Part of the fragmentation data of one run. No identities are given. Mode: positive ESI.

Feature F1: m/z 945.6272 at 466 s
|mass|I(rel)|
|---|---|
|341.1773|32|
|346.9850|7|
|359.1884|100|
|360.1972|34|
|360.4219|5|
|361.1930|8|
|377.2011|64|
|378.2072|8|
|379.2044|6|
|396.2410|5|
|410.2280|6|
|494.6596|9|
|571.3480|6|
|583.7775|7|
|643.3980|97|
|644.4088|32|
|644.5590|5|
|645.4100|17|
|661.4117|85|
|662.4139|28|
|664.6300|6|
|679.4203|22|
|680.4344|11|
|684.4586|5|
|710.9328|5|
|884.0333|7|
|943.9230|5|
|943.9993|15|

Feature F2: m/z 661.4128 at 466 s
|mass|I(rel)|
|---|---|
|181.0499|14|
|256.0739|12|
|257.2253|13|
|297.2746|14|
|341.1691|12|
|355.2803|11|
|359.1882|64|
|360.1927|26|
|375.1535|24|
|377.2007|100|
|378.2079|25|
|385.3036|13|
|387.2099|15|
|395.2105|40|
|395.2443|14|
|455.1374|18|
|485.2956|11|
|507.7760|14|
|509.3257|12|
|528.3027|11|
|556.2590|15|
|564.3314|11|
|569.3268|12|
|604.3849|12|
|635.4742|12|
|643.3958|17|
|658.3609|14|
|661.4166|21|

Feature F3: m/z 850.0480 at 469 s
|mass|I(rel)|
|---|---|
|193.9904|3|
|296.9583|3|
|299.2575|29|
|321.1283|3|
|377.1946|5|
|400.3039|3|
|437.2350|5|
|521.4531|3|
|523.2752|3|
|537.2795|4|
|575.4949|4|
|588.7690|4|
|655.9874|4|
|675.9752|6|
|676.9777|3|
|698.3485|4|
|714.1034|4|
|759.3517|3|
|775.4499|3|
|776.0375|3|
|791.4034|4|
|794.2728|4|
|795.5259|3|
|807.9957|100|
|809.0014|20|
|846.4584|4|
|846.6518|3|
|847.5231|3|

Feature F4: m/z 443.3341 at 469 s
|mass|I(rel)|
|---|---|
|196.2166|9|
|203.0618|7|
|219.1324|3|
|241.1878|7|
|245.0829|6|
|277.0443|5|
|295.0754|5|
|316.1734|7|
|327.1750|6|
|347.1883|7|
|363.1874|8|
|363.8020|9|
|384.2782|11|
|391.2829|7|
|440.2719|8|
|440.4301|8|
|443.3324|100|

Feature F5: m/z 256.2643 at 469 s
|mass|I(rel)|
|---|---|
|188.0912|17|
|188.1385|5|
|190.0734|18|
|240.0447|15|
|256.2615|100|

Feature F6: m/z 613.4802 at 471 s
|mass|I(rel)|
|---|---|
|177.1102|11|
|200.1395|10|
|238.1485|12|
|286.2188|14|
|290.8188|11|
|294.3069|9|
|303.0119|9|
|307.2096|28|
|308.1989|60|
|309.2047|12|
|311.2540|100|
|312.2649|19|
|329.2100|17|
|345.0519|10|
|349.1974|9|
|361.2387|9|
|364.9351|14|
|378.2160|12|
|403.3521|6|
|427.3071|7|
|442.6631|6|
|479.2835|9|
|485.1733|10|
|497.2599|7|
|504.0703|9|
|524.3339|11|
|525.2903|8|
|597.5140|6|

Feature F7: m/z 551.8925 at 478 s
|mass|I(rel)|
|---|---|
|200.8576|54|
|241.1195|49|
|251.1840|58|
|283.2657|70|
|291.2227|45|
|299.2522|49|
|331.2094|85|
|340.3199|89|
|371.2348|89|
|377.4662|50|
|383.9749|62|
|387.2328|66|
|389.2462|100|
|390.2467|47|
|395.7334|50|
|445.2795|49|
|447.2921|93|
|448.2951|58|
|453.2544|49|
|471.3707|92|
|497.3069|89|
|504.3185|47|
|505.3509|62|
|506.3405|63|
|512.3059|59|
|513.2454|78|
|549.3442|66|

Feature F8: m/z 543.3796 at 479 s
|mass|I(rel)|
|---|---|
|215.1656|19|
|236.1429|15|
|274.1704|20|
|283.2606|12|
|291.9141|12|
|315.2079|14|
|319.2624|15|
|331.2120|23|
|332.2007|28|
|351.2616|16|
|365.2236|14|
|371.2415|30|
|376.3264|18|
|389.2544|89|
|418.2237|13|
|425.3088|28|
|442.4896|13|
|442.5117|14|
|447.2943|100|
|448.2956|21|
|451.4853|11|
|484.2785|12|
|487.1047|12|
|489.3387|13|
|505.3308|69|
|506.3457|12|
|510.3042|15|
|517.1978|11|

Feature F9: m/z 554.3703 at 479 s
|mass|I(rel)|
|---|---|
|255.1663|1|
|283.2604|4|
|299.1878|2|
|310.8535|2|
|313.2010|2|
|314.9075|1|
|319.9890|2|
|327.1802|2|
|327.2371|3|
|330.1305|2|
|332.2349|2|
|340.3198|7|
|341.3253|2|
|373.2506|2|
|389.2543|3|
|390.2395|2|
|437.2306|1|
|445.2810|2|
|447.2894|4|
|448.2921|1|
|455.7752|2|
|471.3567|3|
|497.2998|1|
|498.9694|2|
|521.3290|2|
|545.3672|2|
|551.8575|4|
|554.3703|100|

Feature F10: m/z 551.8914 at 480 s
|mass|I(rel)|
|---|---|
|225.0888|16|
|229.0720|30|
|233.1759|17|
|256.0062|15|
|283.2582|17|
|287.1283|18|
|309.2225|14|
|311.2985|18|
|313.2018|40|
|325.8612|19|
|331.1981|21|
|340.3219|53|
|389.2520|41|
|406.2416|17|
|429.2768|19|
|445.2786|15|
|447.2970|60|
|466.1382|13|
|471.3618|100|
|472.3629|29|
|490.4272|16|
|491.3009|18|
|493.2886|18|
|497.2810|14|
|498.1521|14|
|505.3319|22|
|517.3936|16|
|545.3797|14|

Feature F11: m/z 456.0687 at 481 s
|mass|I(rel)|
|---|---|
|150.0608|5|
|179.9918|30|
|180.9971|22|
|181.9832|5|
|182.0073|5|
|188.0492|8|
|191.9894|16|
|207.0037|100|
|208.0086|7|
|208.0605|5|
|210.0033|4|
|228.0841|8|
|229.1021|5|
|230.0079|5|
|238.0706|5|
|244.0236|4|
|246.0360|6|
|255.0981|23|
|256.1052|8|
|257.1016|13|
|263.0306|5|
|272.0536|42|
|273.0574|10|
|289.0829|67|
|290.0919|10|
|291.0862|8|
|312.9941|5|
|315.2321|4|

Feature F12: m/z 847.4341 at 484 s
|mass|I(rel)|
|---|---|
|229.0414|4|
|261.1250|2|
|268.8818|3|
|299.2604|22|
|310.1667|3|
|311.2978|2|
|330.1631|2|
|337.1122|3|
|353.2213|2|
|423.1571|3|
|443.2386|3|
|504.1456|2|
|516.7591|3|
|518.3141|2|
|523.4648|3|
|579.1882|3|
|590.4872|2|
|604.3795|3|
|616.3519|4|
|640.1808|4|
|655.0517|3|
|773.4438|2|
|787.7254|3|
|807.9995|61|
|809.0028|14|
|815.5020|3|
|845.4692|3|
|847.4370|100|

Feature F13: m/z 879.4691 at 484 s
|mass|I(rel)|
|---|---|
|229.0414|4|
|250.1530|5|
|292.7821|3|
|299.2223|3|
|299.2553|5|
|299.9399|4|
|308.7605|3|
|356.9973|6|
|406.2005|3|
|410.3080|3|
|447.0281|4|
|477.3128|4|
|494.2811|4|
|511.1891|3|
|519.1752|4|
|558.9518|3|
|579.0504|5|
|586.1509|3|
|600.5398|4|
|611.1443|6|
|666.3380|3|
|709.2634|3|
|711.2970|3|
|751.0102|4|
|758.0797|4|
|787.3541|6|
|876.5646|4|
|879.4686|100|

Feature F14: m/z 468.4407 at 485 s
|mass|I(rel)|
|---|---|
|169.9816|12|
|190.1215|14|
|197.1334|17|
|209.1326|6|
|211.1488|49|
|229.0015|13|
|253.1995|28|
|254.1993|21|
|263.2414|14|
|282.2362|11|
|299.1998|6|
|300.2038|14|
|311.2945|66|
|312.2949|14|
|328.3263|10|
|368.3500|100|
|369.3621|54|
|370.1577|9|
|370.3551|24|
|370.7317|5|
|403.1489|14|
|412.3751|11|
|448.3168|13|
|450.4604|14|
|453.1944|14|
|465.3311|11|
|468.4377|65|

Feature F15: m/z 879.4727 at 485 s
|mass|I(rel)|
|---|---|
|184.0701|13|
|226.0367|6|
|308.7745|5|
|321.1459|5|
|331.2055|8|
|370.7387|7|
|374.8580|7|
|429.2533|9|
|442.2116|6|
|463.3259|6|
|535.3585|7|
|569.2653|6|
|574.3789|6|
|576.4226|6|
|578.3834|6|
|601.0245|5|
|624.3203|11|
|671.3010|10|
|697.0222|7|
|705.3985|8|
|763.3903|8|
|767.0269|9|
|777.4550|6|
|825.0712|6|
|839.4986|6|
|848.7432|6|
|866.2639|9|
|879.4708|100|

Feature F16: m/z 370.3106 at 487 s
|mass|I(rel)|
|---|---|
|181.0998|13|
|187.1491|13|
|189.1474|10|
|199.1427|8|
|201.9556|11|
|300.2284|11|
|324.3214|12|
|335.1517|7|
|368.4294|20|
|370.3119|100|

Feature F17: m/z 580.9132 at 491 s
|mass|I(rel)|
|---|---|
|198.8642|40|
|233.1737|46|
|264.1614|42|
|283.2606|42|
|294.1753|38|
|322.2048|39|
|323.0223|36|
|327.2876|31|
|331.2065|27|
|381.2755|32|
|389.2517|55|
|389.6776|25|
|425.2463|39|
|445.2791|28|
|445.3170|45|
|447.2942|74|
|449.2983|25|
|465.7197|33|
|468.2910|37|
|500.2331|55|
|505.3406|100|
|506.3363|29|
|518.4179|33|
|524.2709|28|
|563.3699|25|
|564.3836|56|
|578.3494|30|
|579.2560|29|

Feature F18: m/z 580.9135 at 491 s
|mass|I(rel)|
|---|---|
|220.2152|36|
|233.1792|25|
|283.2557|36|
|303.2332|33|
|324.2934|27|
|331.2067|85|
|357.2322|24|
|367.2910|30|
|371.2520|38|
|387.2370|30|
|389.2520|54|
|390.2510|61|
|411.2717|32|
|417.3306|39|
|445.2643|28|
|447.0434|30|
|447.2968|76|
|449.3036|51|
|467.3026|50|
|468.2874|31|
|489.3892|27|
|500.2234|42|
|505.3341|48|
|521.9897|63|
|546.2201|28|
|563.3765|100|
|565.2362|27|
|577.3619|25|

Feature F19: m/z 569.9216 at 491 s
|mass|I(rel)|
|---|---|
|266.1351|20|
|273.2108|19|
|291.1579|20|
|291.2624|13|
|292.1541|10|
|309.2280|14|
|311.2951|17|
|317.0390|12|
|328.3206|13|
|331.2055|19|
|332.2114|22|
|368.3492|100|
|369.3547|69|
|370.3652|15|
|371.2386|13|
|380.6843|14|
|382.0363|12|
|389.2467|19|
|389.9238|12|
|395.2521|11|
|423.2679|18|
|425.3102|11|
|447.2904|52|
|505.3396|64|
|506.3352|18|
|549.1711|11|
|563.3774|26|
|566.8695|11|

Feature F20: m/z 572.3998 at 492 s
|mass|I(rel)|
|---|---|
|207.2083|17|
|237.0778|15|
|266.1319|22|
|293.1728|26|
|305.0478|18|
|313.1967|57|
|326.1643|17|
|331.2148|13|
|369.3557|39|
|371.2440|51|
|372.2508|17|
|377.0117|13|
|377.2758|14|
|389.2527|100|
|390.2626|20|
|438.1936|18|
|447.2939|71|
|448.2917|25|
|464.4928|13|
|487.3177|18|
|505.3351|94|
|506.3411|20|
|508.4001|14|
|510.3671|15|
|561.3533|29|
|562.3721|13|
|563.3775|25|
|569.4661|32|

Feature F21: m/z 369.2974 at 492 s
|mass|I(rel)|
|---|---|
|247.0806|11|
|303.9914|8|
|316.2174|8|
|330.2676|4|
|349.1267|13|
|369.2976|100|

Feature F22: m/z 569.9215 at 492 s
|mass|I(rel)|
|---|---|
|191.1663|15|
|248.1237|11|
|259.0446|14|
|284.1856|10|
|313.1985|22|
|314.2005|11|
|328.3260|14|
|331.2073|37|
|368.3548|100|
|369.3784|16|
|387.2281|13|
|389.2524|32|
|390.2520|10|
|420.2141|11|
|429.2888|16|
|445.2683|10|
|447.2914|45|
|458.2444|10|
|488.4027|13|
|505.3325|32|
|510.3195|10|
|511.2403|11|
|537.3992|12|
|546.3652|11|
|563.3726|39|
|567.3837|19|
|567.6028|12|
|568.3899|12|

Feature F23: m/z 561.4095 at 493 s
|mass|I(rel)|
|---|---|
|193.1432|5|
|215.1651|9|
|225.1662|6|
|233.0196|5|
|233.1722|11|
|239.1430|100|
|240.1477|27|
|251.1826|6|
|262.1331|5|
|303.1792|7|
|306.1441|5|
|310.3114|5|
|313.2728|5|
|324.2600|5|
|337.0985|7|
|343.2069|59|
|344.2093|34|
|345.2103|15|
|349.2501|6|
|359.2020|7|
|385.2081|10|
|436.3101|5|
|453.2480|5|
|464.2634|6|
|488.2951|5|
|513.7830|9|
|516.2197|5|
|559.4112|17|

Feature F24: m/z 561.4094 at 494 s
|mass|I(rel)|
|---|---|
|197.0382|10|
|233.1747|29|
|239.0358|9|
|239.1435|100|
|240.1502|43|
|251.1806|10|
|265.1500|14|
|280.9735|9|
|282.1546|10|
|322.1693|12|
|324.1468|9|
|326.2757|10|
|339.9715|14|
|342.8923|8|
|343.2037|56|
|344.2057|32|
|344.9145|11|
|345.2181|10|
|385.2166|9|
|436.3134|12|
|442.3407|9|
|446.1718|11|
|447.2260|10|
|456.2036|10|
|477.2963|9|
|480.1931|8|
|503.3234|19|
|559.3994|12|

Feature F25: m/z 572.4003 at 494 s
|mass|I(rel)|
|---|---|
|187.1403|18|
|223.0890|20|
|231.0051|17|
|243.1202|20|
|266.1359|25|
|273.1709|17|
|313.1974|28|
|331.2098|21|
|332.2062|14|
|362.7977|15|
|369.3442|16|
|371.2513|37|
|376.2455|18|
|381.2421|25|
|389.2550|73|
|412.2182|16|
|423.4603|19|
|445.2762|14|
|447.2871|100|
|448.2943|27|
|453.3292|14|
|487.3227|22|
|503.2990|13|
|505.3344|53|
|533.3098|19|
|561.3847|15|
|563.3815|30|
|570.4660|18|

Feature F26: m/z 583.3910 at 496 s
|mass|I(rel)|
|---|---|
|187.0967|5|
|202.0537|5|
|211.1345|5|
|224.2015|5|
|248.8068|4|
|250.2137|4|
|255.1507|5|
|258.1457|4|
|263.1790|5|
|277.1446|5|
|303.9493|8|
|311.2949|4|
|313.2050|6|
|314.2040|4|
|331.2100|8|
|345.1917|5|
|354.8835|4|
|379.1920|5|
|413.2211|4|
|428.2610|4|
|447.2996|13|
|487.3261|4|
|504.3207|4|
|505.3305|6|
|507.3807|5|
|562.3429|4|
|581.3676|5|
|583.3910|100|

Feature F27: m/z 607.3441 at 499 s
|mass|I(rel)|
|---|---|
|169.0365|2|
|221.0703|3|
|240.1459|2|
|293.1361|3|
|324.0944|2|
|338.2394|4|
|356.0836|4|
|379.1725|3|
|389.0763|2|
|398.1753|2|
|406.1916|13|
|414.2549|3|
|435.1948|13|
|449.2774|4|
|451.2259|2|
|547.3183|4|
|548.3503|2|
|551.3087|2|
|604.3008|3|
|604.4126|2|
|604.4402|3|
|607.3456|100|

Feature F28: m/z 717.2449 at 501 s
|mass|I(rel)|
|---|---|
|201.1178|7|
|263.2434|6|
|265.2570|10|
|266.2697|8|
|273.0625|7|
|283.2621|33|
|285.1069|7|
|299.2573|6|
|313.2988|8|
|353.1174|6|
|368.1300|6|
|390.7615|6|
|394.3806|6|
|419.2203|6|
|425.2496|7|
|496.5405|7|
|504.3282|5|
|577.5117|16|
|581.2435|12|
|584.4831|7|
|641.0790|5|
|645.4766|6|
|655.3883|7|
|659.2857|100|
|660.2891|26|
|677.3017|8|
|683.4234|6|
|699.5800|6|

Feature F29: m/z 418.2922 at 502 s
|mass|I(rel)|
|---|---|
|168.0068|8|
|197.0926|16|
|197.1353|17|
|210.0943|7|
|242.0649|12|
|247.0604|10|
|253.1525|13|
|260.0185|13|
|286.0404|19|
|304.1605|8|
|306.1638|31|
|336.2024|9|
|342.1016|9|
|346.1948|13|
|359.1796|7|
|362.2308|10|
|363.2231|9|
|364.0792|46|
|365.0513|8|
|365.0874|34|
|366.1491|14|
|368.2805|10|
|375.1714|12|
|377.1754|12|
|391.2842|8|
|397.0072|9|
|407.1961|7|
|418.2933|100|

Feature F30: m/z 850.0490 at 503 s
|mass|I(rel)|
|---|---|
|179.1850|4|
|211.0130|5|
|273.8260|3|
|279.1725|4|
|292.1022|4|
|299.2574|19|
|300.2642|7|
|312.1915|4|
|340.3769|3|
|341.1760|4|
|379.2206|4|
|451.3086|5|
|463.2586|6|
|475.1998|3|
|522.5715|4|
|524.4587|4|
|547.0253|4|
|548.2503|3|
|549.0815|4|
|575.5319|4|
|675.9893|3|
|676.9843|4|
|693.9906|5|
|708.5221|3|
|808.0040|100|
|809.0027|20|
|848.4578|11|
|848.5430|4|

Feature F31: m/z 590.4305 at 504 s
|mass|I(rel)|
|---|---|
|191.1119|17|
|205.1147|16|
|234.1426|24|
|235.1317|19|
|257.9555|15|
|261.2283|14|
|262.1385|14|
|280.1568|91|
|292.2309|29|
|305.1557|14|
|313.2754|15|
|323.1434|15|
|334.1355|14|
|347.8695|14|
|353.1405|20|
|403.1148|16|
|418.2865|45|
|447.0950|15|
|463.2600|25|
|463.2994|15|
|470.3144|15|
|478.4079|17|
|530.3458|100|
|530.5045|22|
|531.3483|42|
|553.3614|20|
|562.3246|22|
|588.3477|24|

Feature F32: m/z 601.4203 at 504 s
|mass|I(rel)|
|---|---|
|191.1392|64|
|233.1734|39|
|291.2173|30|
|309.2235|40|
|313.1888|37|
|314.1366|30|
|331.2066|70|
|333.1806|42|
|361.2083|29|
|371.2373|76|
|389.2531|72|
|390.0477|37|
|390.2460|47|
|395.0527|48|
|409.2709|30|
|418.2894|32|
|445.2730|41|
|447.2905|46|
|485.3743|44|
|505.3315|100|
|522.3913|31|
|543.3646|77|
|545.3652|31|
|563.3741|55|
|564.3741|42|
|582.4210|41|
|585.3790|43|
|586.3759|30|

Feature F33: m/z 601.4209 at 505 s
|mass|I(rel)|
|---|---|
|231.1519|21|
|233.1742|36|
|313.1975|20|
|314.2029|16|
|331.2099|30|
|331.2299|25|
|347.2383|17|
|372.2641|18|
|375.2039|16|
|381.2798|26|
|387.2313|25|
|389.2540|67|
|390.1992|21|
|409.2664|50|
|429.2838|19|
|445.2755|23|
|446.2739|26|
|447.2904|100|
|463.2712|20|
|469.3058|31|
|491.2764|27|
|505.3303|79|
|540.3892|20|
|543.3768|39|
|545.3619|44|
|563.3737|54|
|567.1270|19|
|581.4167|17|

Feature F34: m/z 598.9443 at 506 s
|mass|I(rel)|
|---|---|
|216.1450|13|
|227.8853|13|
|231.1599|19|
|233.1823|23|
|266.1395|19|
|309.2283|19|
|313.2016|26|
|325.2065|20|
|331.2021|28|
|360.2692|15|
|371.2382|19|
|372.2401|15|
|389.2549|70|
|423.2460|15|
|429.2755|17|
|447.2914|100|
|448.3004|17|
|449.2935|15|
|483.3495|15|
|500.1343|13|
|503.3241|14|
|503.3624|13|
|505.3379|89|
|523.3917|14|
|563.3906|30|
|564.3918|20|
|596.4966|20|
|597.2836|15|

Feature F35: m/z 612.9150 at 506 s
|mass|I(rel)|
|---|---|
|219.1587|3|
|263.0930|3|
|270.1010|3|
|273.1543|4|
|273.1804|4|
|290.1634|3|
|311.3022|3|
|322.2020|3|
|331.2192|3|
|356.0798|4|
|367.2018|3|
|368.9869|3|
|382.2337|3|
|389.2533|10|
|428.2787|5|
|429.2758|4|
|430.2799|4|
|445.2686|3|
|447.3009|11|
|448.2939|7|
|505.3274|10|
|506.3337|6|
|521.3177|3|
|555.4063|3|
|557.1725|3|
|563.3701|5|
|610.4181|5|
|612.9150|100|

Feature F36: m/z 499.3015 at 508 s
|mass|I(rel)|
|---|---|
|171.1278|1|
|180.0915|1|
|195.0572|1|
|199.9662|2|
|206.1072|1|
|209.1191|1|
|223.0923|1|
|223.1479|1|
|246.1698|1|
|247.0974|2|
|254.1370|1|
|269.1122|1|
|283.2584|1|
|330.1570|1|
|335.2197|16|
|336.2203|3|
|343.2059|5|
|353.2115|1|
|388.2300|1|
|409.0478|1|
|470.1963|1|
|484.2796|1|
|496.4800|2|
|499.3035|100|

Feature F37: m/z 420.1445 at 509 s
|mass|I(rel)|
|---|---|
|191.1441|14|
|192.0909|12|
|195.1186|9|
|196.9872|5|
|198.8568|8|
|225.1630|18|
|239.1375|10|
|253.1558|25|
|254.8414|5|
|260.0184|48|
|261.0310|17|
|316.0816|40|
|317.0855|9|
|348.1840|8|
|359.2130|8|
|363.2327|10|
|363.6703|4|
|363.9578|10|
|364.0827|100|
|365.1863|9|
|366.0771|13|
|417.2390|8|
|418.2975|8|

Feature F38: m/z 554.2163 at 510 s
|mass|I(rel)|
|---|---|
|189.1325|3|
|223.0664|13|
|225.0440|13|
|226.0421|6|
|227.0215|5|
|239.1421|100|
|240.1455|20|
|260.0156|3|
|266.9968|6|
|267.9983|3|
|281.0503|5|
|285.0082|19|
|286.0089|6|
|299.0615|17|
|299.2617|2|
|303.0229|9|
|316.0826|7|
|317.0885|4|
|355.0703|16|
|356.0641|5|
|356.1090|5|
|357.0640|4|
|359.0355|2|
|373.0718|2|
|387.2344|3|
|421.1039|2|
|498.1538|4|
|554.2165|5|

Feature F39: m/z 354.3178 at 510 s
|mass|I(rel)|
|---|---|
|239.1481|13|
|241.1960|100|
|241.8949|6|
|242.1948|13|
|270.1875|5|
|270.2732|17|
|285.0093|15|
|310.3098|16|
|352.2445|13|
|354.3154|6|

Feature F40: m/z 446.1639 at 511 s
|mass|I(rel)|
|---|---|
|169.1094|12|
|266.0784|12|
|282.0398|4|
|282.1994|10|
|282.2427|6|
|298.0363|13|
|300.0543|100|
|301.0719|26|
|302.0437|26|
|307.2527|9|
|321.2655|8|
|392.1864|12|
|428.1415|12|
|444.3608|8|

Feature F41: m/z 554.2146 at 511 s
|mass|I(rel)|
|---|---|
|207.0313|7|
|209.0124|6|
|223.0646|45|
|224.0659|8|
|225.0413|36|
|225.0902|13|
|227.0283|8|
|227.0399|9|
|239.1429|100|
|240.1471|18|
|268.9776|6|
|281.0540|12|
|283.0335|6|
|285.0092|35|
|286.0091|7|
|287.0084|6|
|297.0788|7|
|299.0612|43|
|300.0584|28|
|303.0157|12|
|316.0917|9|
|355.0669|42|
|356.0697|27|
|357.0784|8|
|358.0681|7|
|373.0951|7|
|498.1578|7|
|554.2168|8|

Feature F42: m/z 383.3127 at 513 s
|mass|I(rel)|
|---|---|
|204.0297|9|
|233.2308|8|
|251.2425|9|
|262.2134|6|
|281.1763|8|
|284.8054|6|
|296.2929|8|
|303.3068|8|
|338.3316|14|
|381.2775|6|
|381.3269|5|
|383.3138|100|

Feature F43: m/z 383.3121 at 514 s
|mass|I(rel)|
|---|---|
|170.9912|13|
|172.9898|13|
|185.0137|9|
|187.0204|11|
|195.1731|8|
|197.9472|11|
|213.0197|9|
|227.1772|10|
|237.0898|11|
|238.2265|11|
|243.0655|11|
|257.2577|9|
|297.2068|4|
|297.3306|12|
|321.2175|12|
|323.0610|11|
|338.3381|9|
|340.1453|6|
|381.3447|7|
|383.3140|100|

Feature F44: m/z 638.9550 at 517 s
|mass|I(rel)|
|---|---|
|264.1298|56|
|282.2824|36|
|297.2798|35|
|331.2133|63|
|332.8492|31|
|333.0640|31|
|349.2321|50|
|391.2597|33|
|398.9073|39|
|405.3825|32|
|409.3437|46|
|445.2859|37|
|447.2928|100|
|449.2546|43|
|465.2231|31|
|488.4297|42|
|500.1658|30|
|505.3217|36|
|506.3383|49|
|561.3691|34|
|563.3779|43|
|563.5276|42|
|576.3165|34|
|581.0840|38|
|603.4131|36|
|604.3806|32|
|619.3887|38|
|637.4507|55|

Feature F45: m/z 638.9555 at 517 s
|mass|I(rel)|
|---|---|
|233.1764|16|
|234.1781|23|
|279.0860|20|
|297.2850|27|
|301.3037|23|
|313.1882|15|
|347.1816|19|
|353.0788|17|
|371.2447|21|
|389.2524|100|
|390.2538|16|
|425.3135|15|
|426.3123|15|
|429.2781|22|
|439.2740|18|
|447.2906|31|
|487.3209|19|
|503.3138|35|
|505.3375|65|
|506.3507|17|
|526.1971|16|
|563.3745|18|
|582.9899|16|
|619.4035|16|
|620.3989|17|
|622.4197|26|
|634.4886|17|
|636.6659|19|

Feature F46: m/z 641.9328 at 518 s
|mass|I(rel)|
|---|---|
|265.1792|4|
|273.2116|6|
|291.2199|4|
|295.1986|3|
|306.1237|4|
|314.2015|4|
|333.1611|3|
|363.2130|4|
|366.2132|3|
|371.2239|7|
|387.2315|4|
|389.2507|8|
|390.2628|4|
|391.3047|9|
|407.2196|3|
|417.2087|4|
|418.2126|3|
|427.9614|4|
|447.2876|12|
|448.2942|4|
|469.3068|5|
|497.3705|5|
|505.3260|8|
|572.3444|4|
|573.1717|4|
|598.4808|4|
|640.3672|3|
|641.9343|100|

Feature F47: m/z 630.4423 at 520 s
|mass|I(rel)|
|---|---|
|217.1518|11|
|264.1617|11|
|289.1933|11|
|313.1984|34|
|331.2081|39|
|332.2068|23|
|332.2545|11|
|367.2742|13|
|371.2395|17|
|381.2947|14|
|389.2548|100|
|414.2466|12|
|427.9213|14|
|429.2804|25|
|440.0734|11|
|445.2851|27|
|447.2979|72|
|448.2879|27|
|479.2688|13|
|483.3676|12|
|505.3371|62|
|533.1461|14|
|546.3810|13|
|563.3737|41|
|564.3795|12|
|620.4167|18|
|621.4185|55|
|622.4124|15|

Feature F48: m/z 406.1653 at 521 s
|mass|I(rel)|
|---|---|
|167.9908|45|
|168.0135|9|
|169.0972|4|
|169.9998|13|
|183.8276|5|
|197.1290|14|
|198.1533|9|
|211.1456|10|
|215.0581|7|
|225.1830|17|
|239.1804|100|
|240.1757|9|
|271.1523|9|
|282.1500|17|
|297.2631|10|
|302.1395|7|
|322.2299|17|
|324.2883|12|
|347.1971|8|
|372.1758|14|
|403.2464|5|

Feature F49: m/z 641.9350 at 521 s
|mass|I(rel)|
|---|---|
|215.1245|3|
|291.2189|8|
|306.1731|5|
|311.2896|6|
|313.1989|3|
|322.2444|4|
|331.2047|8|
|377.8392|5|
|389.2581|10|
|390.2515|6|
|391.3092|4|
|429.2741|6|
|445.2814|7|
|446.1548|4|
|447.2895|20|
|449.3017|4|
|476.9967|4|
|505.3271|25|
|507.3275|7|
|545.3566|4|
|550.9244|6|
|563.3542|3|
|563.3810|4|
|564.4050|10|
|592.2667|4|
|619.3979|4|
|639.3909|10|
|641.9369|100|

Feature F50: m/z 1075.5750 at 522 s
|mass|I(rel)|
|---|---|
|257.1430|8|
|286.9835|5|
|292.0579|6|
|355.0709|5|
|370.2546|6|
|374.7255|8|
|487.2533|5|
|503.3136|5|
|506.3588|8|
|509.1530|5|
|509.4446|11|
|524.4655|9|
|544.3022|6|
|558.0223|9|
|629.3271|10|
|649.4112|5|
|655.8077|5|
|673.0651|5|
|684.3765|5|
|740.0217|6|
|740.4581|6|
|816.4509|5|
|913.0657|5|
|968.5522|5|
|1011.5673|5|
|1039.7312|6|
|1073.5876|6|
|1075.5703|100|

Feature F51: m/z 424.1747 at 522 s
|mass|I(rel)|
|---|---|
|167.0838|3|
|167.9928|26|
|169.0002|2|
|169.9880|8|
|181.0972|2|
|183.1166|26|
|184.1193|4|
|196.1286|2|
|197.1297|7|
|201.0472|3|
|210.1352|2|
|225.1653|5|
|227.1845|2|
|235.1136|2|
|239.1791|100|
|239.2113|6|
|240.1815|12|
|241.1881|8|
|281.0132|5|
|283.0341|3|
|294.0741|4|
|315.0000|4|
|329.1938|3|
|360.1716|3|
|372.1761|3|
|373.1725|2|
|406.1643|6|
|422.2985|9|

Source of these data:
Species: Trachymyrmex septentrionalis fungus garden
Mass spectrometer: maXis
Material: fungus garden
Method: C18 reversed phase, ESI, maXis Q-TOF
Extract: dichloromethane/methanol
Title: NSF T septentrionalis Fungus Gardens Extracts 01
